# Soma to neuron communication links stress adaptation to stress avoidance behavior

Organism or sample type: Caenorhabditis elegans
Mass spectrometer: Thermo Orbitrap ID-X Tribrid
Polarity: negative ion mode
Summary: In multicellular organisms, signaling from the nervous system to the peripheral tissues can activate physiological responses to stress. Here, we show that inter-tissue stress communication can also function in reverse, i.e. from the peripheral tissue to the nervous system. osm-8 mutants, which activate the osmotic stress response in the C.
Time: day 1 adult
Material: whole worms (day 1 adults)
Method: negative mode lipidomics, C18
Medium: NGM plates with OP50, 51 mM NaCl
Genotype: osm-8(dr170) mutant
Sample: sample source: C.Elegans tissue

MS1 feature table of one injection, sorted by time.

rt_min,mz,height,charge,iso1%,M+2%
17.97,436.1820,4.7e4,-,-,-
17.99,437.4360,1.9e5,-,-,-
17.99,858.7019,9.3e4,-,-,-
17.99,441.2854,4.1e4,-,-,-
17.99,751.5656,4.0e4,-,-,-
17.99,411.2020,3.9e4,-,-,-
17.99,267.1600,3.9e4,-,-,-
18.02,408.1507,4.0e4,-,-,-
18.04,297.0959,4.0e4,-,-,-
18.07,452.1770,4.8e4,-,-,-
18.07,381.0088,4.3e4,-,-,-
18.09,772.6449,2.5e5,-,-,-
18.12,413.2905,4.6e4,-,-,-
18.12,283.2556,4.3e4,-,-,-
18.14,289.0303,4.4e4,-,-,-
18.14,283.0285,4.3e4,-,-,-
18.17,882.6192,1.8e5,-,-,-
18.17,644.5751,1.7e5,-,-,-
18.17,608.5966,1.1e5,-,-,-
18.17,663.5568,1.0e5,-,-,-
18.17,736.6454,9.5e4,-,-,-
18.17,311.1134,3.9e4,-,-,-
18.19,903.6877,7.2e4,-,-,-
18.19,271.9402,4.9e4,-,-,-
18.19,397.3319,4.0e4,-,-,-
18.22,698.6299,1.6e5,-,-,-
18.22,1028.7667,1.2e5,-,-,-
18.22,887.7212,1.1e5,-,-,-
18.22,396.1508,4.6e4,-,-,-
18.22,529.2647,4.1e4,-,-,-
18.24,297.0470,1.7e5,-,-,-
18.24,952.7361,7.9e4,-,-,-
18.24,273.1706,6.1e4,-,-,-
18.24,280.2361,5.6e4,-,-,-
18.24,469.0288,4.7e4,-,-,-
18.24,517.2288,4.4e4,-,-,-
18.24,447.1869,4.4e4,-,-,-
18.24,528.2295,3.7e4,-,-,-
18.27,726.6239,2.2e5,1,49,-
18.27,932.7397,1.9e5,-,-,-
